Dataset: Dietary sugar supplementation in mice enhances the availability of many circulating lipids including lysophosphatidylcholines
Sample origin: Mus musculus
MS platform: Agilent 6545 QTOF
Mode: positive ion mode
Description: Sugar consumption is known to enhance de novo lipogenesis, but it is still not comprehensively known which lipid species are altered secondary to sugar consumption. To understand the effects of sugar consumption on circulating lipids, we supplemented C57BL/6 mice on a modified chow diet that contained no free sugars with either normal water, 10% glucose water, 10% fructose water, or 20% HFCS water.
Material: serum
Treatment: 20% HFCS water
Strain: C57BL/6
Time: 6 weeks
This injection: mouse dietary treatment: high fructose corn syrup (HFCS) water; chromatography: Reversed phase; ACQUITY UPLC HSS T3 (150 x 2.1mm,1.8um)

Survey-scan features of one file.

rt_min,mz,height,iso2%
6.74,760.5,5.1e2,-
6.75,792.8,7.2e2,-
6.75,572.4,4.0e2,-
6.76,184.1,6.2e2,-
6.76,672.4,3.5e2,-
6.77,864.5,3.5e2,-
6.78,484.4,4.0e2,-
6.78,610.8,3.9e2,-
6.79,528.4,3.8e2,-
6.81,528.9,3.8e2,-
6.81,748.8,9.6e2,-
6.81,281.3,3.4e2,-
6.82,482.4,1.8e3,-
6.82,239.1,3.9e2,-
6.83,412.9,3.9e2,-
6.83,1298.7,3.3e2,-
6.85,321.2,8.0e2,-
6.85,483.4,5.4e2,-
6.85,1144.7,5.0e2,-
6.85,1166.7,3.8e2,-
6.86,908.6,4.2e2,-
6.86,498.3,1.3e3,-
6.87,411.2,1.8e3,-
6.87,512.3,6.4e2,-
6.87,515.4,3.9e2,-
6.87,660.5,3.2e2,-
6.89,462.8,4.3e2,-
6.91,572.4,3.6e2,-
6.91,214.9,3.5e2,-
6.96,284.3,3.5e2,-
6.96,1320.7,3.4e2,-
6.97,438.4,1.4e3,25
6.98,990.7,4.4e2,-
7.00,650.4,1.4e3,-
7.01,307.3,4.1e2,-
7.01,195.1,3.9e2,-
7.03,283.3,1.5e3,-
7.03,651.4,6.3e2,-
7.07,482.3,6.8e2,-
7.07,498.3,5.0e2,-
7.07,892.5,4.2e2,-
7.08,411.2,7.7e2,-
7.10,412.9,3.2e2,-
7.11,394.4,6.0e2,-
7.14,792.8,8.2e2,-
7.14,484.4,3.5e2,-
7.14,616.5,3.3e2,-
7.15,257.3,3.2e2,-
7.15,1100.8,4.0e2,-
7.15,264.9,3.2e2,-
7.16,610.8,3.7e2,-
7.18,748.8,8.2e2,-
7.20,892.5,3.4e2,-
7.21,572.4,4.3e2,-
7.24,546.4,1.2e3,-
7.24,184.1,6.9e2,-
7.24,722.3,6.5e2,-
7.25,864.5,3.6e2,-
7.25,151.1,4.2e2,-
7.25,412.9,4.1e2,-
7.26,372.4,5.5e2,-
7.26,462.8,4.3e2,-
7.27,292.3,4.4e2,-
7.28,283.3,1.4e3,-
7.30,264.9,4.1e2,-
7.32,672.5,4.3e2,-
7.33,420.3,8.4e2,-
7.33,171.1,4.2e2,-
7.33,425.3,3.7e2,-
7.34,748.8,8.5e2,-
7.34,490.4,3.4e2,-
7.37,748.8,8.4e2,-
7.37,608.4,5.6e2,-
7.39,892.5,5.0e2,-
7.40,676.5,3.8e2,-
7.42,628.5,5.7e2,-
7.43,727.4,8.0e2,-
7.43,697.3,7.4e2,-
7.44,696.4,5.9e2,-
7.44,857.2,3.4e2,-
7.44,710.4,1.9e3,-
7.45,918.6,1.7e3,23
7.45,1360.7,1.5e3,29
7.45,1290.6,9.7e2,-
7.45,888.5,6.0e2,-
7.45,847.5,5.7e2,-
7.45,874.5,5.4e2,-
7.45,581.2,5.2e2,-
7.45,813.3,4.8e2,-
7.45,1011.2,3.5e2,-
7.46,835.3,6.7e2,-
7.46,672.5,3.8e2,-
7.49,848.5,5.0e2,-
7.49,861.5,4.3e2,-
7.49,484.4,4.2e2,-
7.49,528.4,4.0e2,-
7.49,875.5,3.7e2,-
7.50,235.2,3.6e2,-
7.53,234.2,1.8e3,-
7.55,504.3,6.8e2,-
7.56,1144.7,4.6e2,-
7.56,171.1,3.7e2,-
7.56,341.3,3.6e2,-
7.57,354.3,3.7e2,-
7.58,283.3,1.8e3,-
7.58,628.5,6.4e2,-
7.59,622.4,9.2e2,-
7.59,804.5,5.4e2,-
7.59,584.5,7.8e2,-
7.59,420.3,4.6e2,-
7.59,214.9,4.2e2,-
7.67,257.3,4.7e2,-
7.68,430.4,1.5e3,-
7.68,672.4,3.2e2,-
7.68,540.4,6.5e2,-
7.72,540.4,8.6e2,-
7.72,484.4,3.5e2,-
7.73,214.9,3.6e2,-
7.76,892.5,4.0e2,-
7.76,528.4,3.5e2,-
7.77,748.8,7.9e2,-
7.78,283.3,1.8e3,-
7.79,836.8,3.4e2,-
7.83,756.4,1.2e3,-
7.83,770.5,6.2e2,-
7.85,496.4,9.7e2,-
7.88,610.8,3.7e2,-
7.88,497.4,3.6e2,-
7.88,540.4,7.9e2,-
7.88,214.9,3.3e2,-
7.90,283.3,1.6e3,-
7.90,285.2,6.4e2,-
7.91,1166.7,4.0e2,-
7.91,864.5,3.3e2,-
7.95,283.3,1.4e3,-
7.96,632.8,3.3e2,-
7.97,257.3,3.6e2,-
7.97,610.8,3.3e2,-
7.99,528.9,3.7e2,-
7.99,820.5,3.4e2,-
8.00,748.8,7.9e2,-
8.01,452.4,9.6e2,-
8.01,584.5,3.5e2,-
8.01,892.5,3.4e2,-
8.02,430.4,4.2e2,-
8.02,283.3,1.5e3,-
8.04,340.3,5.1e2,-
8.04,836.8,3.9e2,-
8.05,284.3,3.3e2,-
8.08,412.9,4.4e2,-
8.09,376.3,6.0e2,-
8.09,1320.7,3.8e2,-
8.10,336.3,6.4e2,-
8.10,799.6,5.9e2,-
8.10,660.8,3.6e2,-
8.10,572.4,3.4e2,-
8.10,214.9,3.2e2,-
8.11,792.8,7.8e2,-
8.12,354.3,1.2e3,-
8.12,800.1,5.8e2,-
8.13,434.8,4.0e2,-
8.13,408.4,3.6e2,-
8.16,540.4,4.6e2,-
8.17,528.4,3.8e2,-
8.17,777.5,1.1e3,-
8.18,778.0,7.4e2,-
8.18,504.4,3.7e2,-
8.20,524.4,4.6e2,-
8.21,473.4,3.3e2,-
8.22,390.9,3.3e2,-
8.23,756.0,1.3e3,-
8.23,298.3,8.4e2,-
8.24,509.7,4.7e2,-
8.24,610.8,3.4e2,-
8.25,640.4,3.6e2,-
8.27,892.5,3.5e2,-
8.27,755.5,1.2e3,-
8.27,626.4,3.5e2,-
8.28,672.4,3.6e2,-
8.29,748.8,7.5e2,-
8.30,496.4,5.2e2,-
8.31,734.0,1.5e3,-
8.32,733.5,1.9e3,-
8.32,495.4,3.3e2,-
8.34,270.3,1.2e3,-
8.38,480.3,3.6e2,-
8.41,711.5,2.4e3,-
8.41,712.0,1.8e3,-
8.42,283.3,1.7e3,-
8.44,257.3,4.1e2,-
8.48,452.4,5.3e2,-
8.48,672.4,3.8e2,-
8.50,283.3,2.1e3,-
8.50,691.0,4.1e2,-
8.50,528.4,3.4e2,-
8.51,716.4,3.7e2,-
8.51,563.6,6.5e2,-
8.54,748.8,7.4e2,-
8.54,660.8,3.8e2,-
8.59,214.9,3.3e2,-
